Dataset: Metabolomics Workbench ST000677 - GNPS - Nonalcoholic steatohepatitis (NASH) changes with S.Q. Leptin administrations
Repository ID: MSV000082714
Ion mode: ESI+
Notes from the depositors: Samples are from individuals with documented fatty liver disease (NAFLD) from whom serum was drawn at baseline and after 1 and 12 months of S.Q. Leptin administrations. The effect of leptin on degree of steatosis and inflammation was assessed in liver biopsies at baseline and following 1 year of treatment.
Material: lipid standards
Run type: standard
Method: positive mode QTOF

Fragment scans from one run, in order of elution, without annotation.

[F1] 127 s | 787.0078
[473.263,19]
[532.337,100]
[533.341,4]
[787.011,26]

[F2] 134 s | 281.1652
[121.028,4]
[122.030,6]
[123.034,2]
[149.022,60]
[150.026,77]
[151.028,100]
[205.086,6]
[206.090,10]
[207.090,17]
[281.166,31]

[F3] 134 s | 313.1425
[59.062,4]
[65.042,6]
[91.055,87]
[101.021,2]
[149.023,100]
[205.086,32]
[239.073,2]
[295.187,10]
[295.217,2]
[313.147,60]

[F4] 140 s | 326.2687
[88.114,11]
[98.986,6]
[155.025,8]
[175.133,6]
[209.158,6]
[264.267,19]
[285.166,36]
[308.260,61]
[309.227,40]
[326.268,100]

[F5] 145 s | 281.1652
[121.028,3]
[122.032,3]
[123.033,2]
[149.024,55]
[150.025,76]
[151.028,100]
[205.085,4]
[206.092,10]
[207.092,19]
[281.165,25]

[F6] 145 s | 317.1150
[88.114,4]
[98.976,10]
[128.954,3]
[136.917,5]
[193.060,5]
[214.957,6]
[256.949,14]
[256.968,37]
[300.216,3]
[317.114,100]

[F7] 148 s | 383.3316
[301.142,81]
[323.231,2]
[383.331,100]

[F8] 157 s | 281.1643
[121.025,3]
[122.030,3]
[123.034,2]
[149.023,50]
[150.027,74]
[151.028,100]
[205.087,5]
[206.086,5]
[207.093,19]
[281.166,24]

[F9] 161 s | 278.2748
[98.976,38]
[149.023,82]
[158.012,100]
[205.087,31]
[218.032,10]
[218.069,13]
[243.120,7]
[260.160,4]
[261.124,5]
[261.242,8]

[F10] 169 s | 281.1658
[121.029,4]
[122.031,3]
[123.034,3]
[149.023,52]
[150.026,80]
[151.028,100]
[205.087,4]
[206.089,8]
[207.092,18]
[281.165,28]

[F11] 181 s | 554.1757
[207.031,7]
[223.063,25]
[266.999,15]
[281.051,19]
[297.082,5]
[355.070,64]
[371.101,100]
[519.138,6]
[537.149,10]
[554.175,30]

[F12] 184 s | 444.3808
[59.063,31]
[185.119,3]
[301.144,2]
[309.203,1]
[310.213,3]
[311.295,1]
[324.229,1]
[427.350,1]
[427.375,5]
[444.380,100]

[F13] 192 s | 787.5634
[309.210,14]
[383.247,6]
[401.256,4]
[443.268,72]
[635.492,7]
[653.500,7]
[727.539,31]
[787.559,100]

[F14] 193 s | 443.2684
[309.210,83]
[327.222,2]
[383.248,13]
[443.268,100]

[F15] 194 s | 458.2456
[205.995,19]
[320.149,3]
[322.170,9]
[324.183,44]
[327.287,25]
[398.218,5]
[423.299,4]
[440.232,8]
[441.307,7]
[458.243,100]

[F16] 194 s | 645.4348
[301.140,100]
[367.283,12]
[645.432,21]

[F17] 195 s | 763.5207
[309.210,38]
[383.243,27]
[401.254,34]
[419.221,23]
[615.400,7]
[635.487,43]
[653.501,60]
[690.440,11]
[690.471,11]
[727.537,100]

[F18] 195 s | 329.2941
[59.062,4]
[80.975,3]
[98.985,41]
[174.993,20]
[176.992,6]
[250.990,2]
[251.004,6]
[252.999,17]
[273.270,4]
[329.297,100]

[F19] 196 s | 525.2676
[213.007,5]
[367.284,3]
[391.214,19]
[405.233,3]
[465.251,100]
[525.274,41]

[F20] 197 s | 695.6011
[350.305,3]
[351.307,100]
[580.538,18]
[695.602,39]

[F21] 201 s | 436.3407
[149.022,34]
[167.032,9]
[261.041,6]
[279.164,7]
[350.899,4]
[377.129,20]
[391.281,46]
[395.092,4]
[419.325,5]
[436.342,100]

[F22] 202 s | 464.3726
[74.098,52]
[207.034,10]
[223.065,20]
[341.020,7]
[343.017,8]
[429.075,6]
[429.089,13]
[431.089,5]
[447.111,19]
[464.375,100]

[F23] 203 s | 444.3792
[59.062,29]
[185.114,10]
[301.140,6]
[310.210,11]
[315.246,5]
[384.254,4]
[427.293,4]
[427.360,5]
[427.376,17]
[444.376,100]

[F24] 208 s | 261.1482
[98.975,100]
[99.974,10]
[99.984,10]
[140.001,24]
[140.973,4]
[141.003,32]
[141.011,8]
[158.993,9]
[159.041,39]
[160.031,26]

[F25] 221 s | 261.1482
[98.976,100]
[99.978,16]
[140.001,30]
[141.007,30]
[158.998,34]
[159.035,18]
[160.000,34]
[160.037,40]
[201.064,41]
[244.117,17]

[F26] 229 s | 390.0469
[111.092,38]
[149.024,82]
[329.877,38]
[346.025,39]
[349.055,100]
[349.071,58]
[355.071,42]
[355.189,62]
[355.251,31]
[355.295,53]

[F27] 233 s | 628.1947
[223.064,24]
[266.999,16]
[281.052,17]
[341.018,16]
[355.070,84]
[371.101,100]
[429.089,15]
[445.119,27]
[593.157,8]
[628.193,83]

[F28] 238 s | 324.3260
[86.096,2]
[101.059,1]
[113.060,1]
[149.023,14]
[205.084,7]
[279.098,1]
[279.160,15]
[289.160,1]
[307.219,1]
[324.325,100]

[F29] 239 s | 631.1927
[355.072,14]
[356.070,32]
[357.068,32]
[358.070,34]
[371.100,18]
[372.101,39]
[373.099,45]
[374.098,49]
[448.121,18]
[631.194,100]

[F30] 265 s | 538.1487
[207.033,34]
[223.064,100]
[225.043,4]
[281.052,78]
[297.084,12]
[299.061,18]
[480.267,4]
[503.114,11]
[521.120,50]
[538.151,55]

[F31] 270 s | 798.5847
[149.023,15]
[167.033,5]
[261.148,3]
[279.157,8]
[391.283,100]
[408.309,3]
[798.588,15]

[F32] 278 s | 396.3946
[59.062,100]
[118.084,6]
[284.160,3]
[295.197,9]
[338.336,3]
[351.346,4]
[378.384,4]
[379.243,3]
[379.310,6]
[396.393,91]

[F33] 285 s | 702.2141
[223.063,10]
[281.051,12]
[297.082,7]
[341.017,19]
[355.069,45]
[371.100,47]
[429.088,32]
[445.120,32]
[667.175,11]
[702.211,100]

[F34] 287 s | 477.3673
[59.063,40]
[86.073,2]
[87.096,2]
[398.938,4]
[416.917,2]
[416.958,2]
[417.079,2]
[432.958,2]
[460.286,6]
[477.368,100]

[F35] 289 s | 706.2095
[357.069,17]
[359.065,9]
[373.098,18]
[375.098,9]
[431.087,12]
[433.087,10]
[447.120,12]
[449.118,10]
[671.168,9]
[706.210,100]

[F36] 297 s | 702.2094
[223.062,12]
[281.050,13]
[297.084,9]
[341.017,19]
[355.069,46]
[371.100,41]
[429.090,35]
[445.119,36]
[667.179,9]
[702.212,100]

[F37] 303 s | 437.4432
[88.113,19]
[149.023,17]
[150.026,10]
[217.053,14]
[261.044,29]
[350.341,5]
[377.127,100]
[392.287,24]
[420.318,12]
[437.445,23]

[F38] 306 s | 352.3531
[74.098,31]
[86.096,1]
[88.114,1]
[279.093,2]
[352.357,100]

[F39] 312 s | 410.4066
[59.062,44]
[132.138,18]
[149.023,41]
[150.025,41]
[151.029,31]
[167.033,10]
[168.037,5]
[281.161,6]
[393.290,100]
[410.410,95]

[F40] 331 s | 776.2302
[281.051,14]
[297.083,6]
[341.018,13]
[355.071,33]
[371.101,38]
[429.089,18]
[445.119,23]
[503.107,14]
[741.194,16]
[776.233,100]

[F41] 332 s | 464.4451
[74.098,69]
[252.265,11]
[264.267,91]
[282.273,16]
[339.343,8]
[343.012,7]
[417.315,7]
[447.105,8]
[447.344,8]
[464.441,100]

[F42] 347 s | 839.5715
[449.358,7]
[579.534,100]
[822.549,12]
[839.576,26]

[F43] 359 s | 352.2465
[74.097,100]
[86.096,4]
[279.093,4]
[352.249,59]

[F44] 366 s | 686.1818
[223.064,9]
[266.998,7]
[279.158,4]
[281.051,18]
[297.082,8]
[355.070,64]
[371.102,53]
[391.286,12]
[429.090,10]
[686.184,100]

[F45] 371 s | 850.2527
[281.051,7]
[341.018,8]
[355.069,32]
[371.101,27]
[429.089,13]
[445.118,18]
[503.105,5]
[519.138,3]
[815.213,16]
[850.250,100]

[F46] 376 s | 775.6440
[184.073,20]
[717.590,100]
[775.644,18]

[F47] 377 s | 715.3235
[184.078,100]
[325.148,16]

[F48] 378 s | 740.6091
[556.506,9]
[557.509,48]
[680.501,10]
[681.503,100]
[738.227,3]

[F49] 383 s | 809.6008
[59.063,3]
[451.216,1]
[452.234,1]
[579.526,1]
[721.476,1]
[722.480,16]
[724.614,1]
[764.551,1]
[809.600,100]

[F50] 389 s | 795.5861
[579.535,100]
[778.557,20]
[795.583,19]

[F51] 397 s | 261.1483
[59.060,13]
[98.976,100]
[99.980,34]
[139.999,34]
[141.007,34]
[141.013,7]
[158.994,56]
[201.004,16]
[201.098,33]
[220.099,26]

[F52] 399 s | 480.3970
[88.113,70]
[89.116,32]
[167.993,14]
[281.041,6]
[445.351,4]
[462.250,13]
[463.122,4]
[463.275,5]
[463.361,4]
[480.400,100]

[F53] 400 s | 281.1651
[121.028,3]
[122.032,3]
[123.033,3]
[149.023,58]
[150.027,85]
[151.028,100]
[205.084,4]
[206.090,8]
[207.091,18]
[281.166,26]

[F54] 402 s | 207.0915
[80.950,8]
[81.076,8]
[105.030,26]
[107.088,17]
[150.035,21]
[151.026,100]
[165.957,43]
[172.092,22]
[190.043,46]
[190.115,23]

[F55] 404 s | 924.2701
[281.051,5]
[341.019,6]
[355.071,22]
[371.102,24]
[429.089,20]
[445.120,16]
[503.107,3]
[519.137,3]
[889.235,15]
[924.271,100]

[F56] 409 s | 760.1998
[223.064,5]
[266.996,3]
[281.051,9]
[297.083,2]
[341.016,4]
[355.070,30]
[371.102,35]
[429.094,9]
[445.121,5]
[760.203,100]

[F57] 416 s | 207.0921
[105.027,14]
[123.080,15]
[131.110,26]
[148.109,14]
[150.022,36]
[151.026,62]
[164.953,14]
[165.951,27]
[165.966,58]
[207.088,100]

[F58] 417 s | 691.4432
[301.138,37]
[413.265,100]

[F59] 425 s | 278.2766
[98.976,32]
[149.024,100]
[158.011,75]
[205.084,47]
[218.068,13]
[243.126,7]
[243.157,5]
[260.158,6]
[261.137,8]
[261.245,11]

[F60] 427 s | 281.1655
[121.029,3]
[122.032,3]
[123.032,3]
[149.023,54]
[150.026,83]
[151.028,100]
[205.084,4]
[206.089,9]
[207.092,20]
[281.164,24]
